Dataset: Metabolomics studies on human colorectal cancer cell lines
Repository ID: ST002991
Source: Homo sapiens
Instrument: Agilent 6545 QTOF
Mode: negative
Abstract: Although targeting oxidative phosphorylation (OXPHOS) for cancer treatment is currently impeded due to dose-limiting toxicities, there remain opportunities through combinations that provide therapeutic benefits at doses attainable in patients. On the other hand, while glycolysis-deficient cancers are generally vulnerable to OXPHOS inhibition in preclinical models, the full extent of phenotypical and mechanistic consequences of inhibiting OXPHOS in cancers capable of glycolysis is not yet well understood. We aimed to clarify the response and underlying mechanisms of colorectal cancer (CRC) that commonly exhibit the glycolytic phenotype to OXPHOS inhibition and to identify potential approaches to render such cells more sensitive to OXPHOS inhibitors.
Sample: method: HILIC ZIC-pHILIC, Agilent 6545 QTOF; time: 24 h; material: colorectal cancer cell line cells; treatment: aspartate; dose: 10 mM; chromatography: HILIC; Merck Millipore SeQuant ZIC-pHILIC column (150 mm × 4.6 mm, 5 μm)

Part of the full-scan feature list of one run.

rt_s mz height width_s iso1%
222 594.987 3.4e3 6 -
222 617.499 2.5e3 5 -
223 269.138 1.2e4 29 -
223 739.511 3.8e3 19 -
223 241.162 3.7e3 29 -
223 231.159 2.5e3 7 -
223 314.202 2.4e3 9 -
224 616.470 1.0e4 57 -
224 353.047 8.5e3 21 -
224 876.621 7.1e3 31 -
224 230.121 2.8e3 9 -
224 193.099 1.0e4 16 -
224 712.485 2.9e3 11 -
224 562.896 2.8e3 6 -
225 772.527 9.9e3 12 -
225 269.159 5.7e3 30 -
226 193.116 5.4e3 23 -
226 281.138 2.5e3 8 -
226 808.588 4.1e3 10 -
226 599.318 4.0e3 41 -
226 569.272 3.2e3 26 -
226 851.595 2.7e3 7 -
227 522.282 4.2e3 36 -
227 619.287 2.9e3 28 -
227 877.673 2.4e3 7 -
228 326.188 5.4e3 28 -
228 444.995 4.8e3 14 -
228 217.144 3.6e3 41 -
228 401.252 2.8e3 10 -
228 223.188 2.6e3 3 -
228 267.179 4.1e3 5 -
228 312.192 3.1e3 8 -
228 60.993 2.7e3 21 -
229 329.190 6.5e3 35 -
229 283.153 3.3e3 58 -
230 844.945 5.0e3 103 -
230 860.593 5.0e3 24 -
230 563.504 3.3e3 12 -
230 709.605 2.4e3 4 -
231 157.123 8.3e3 18 -
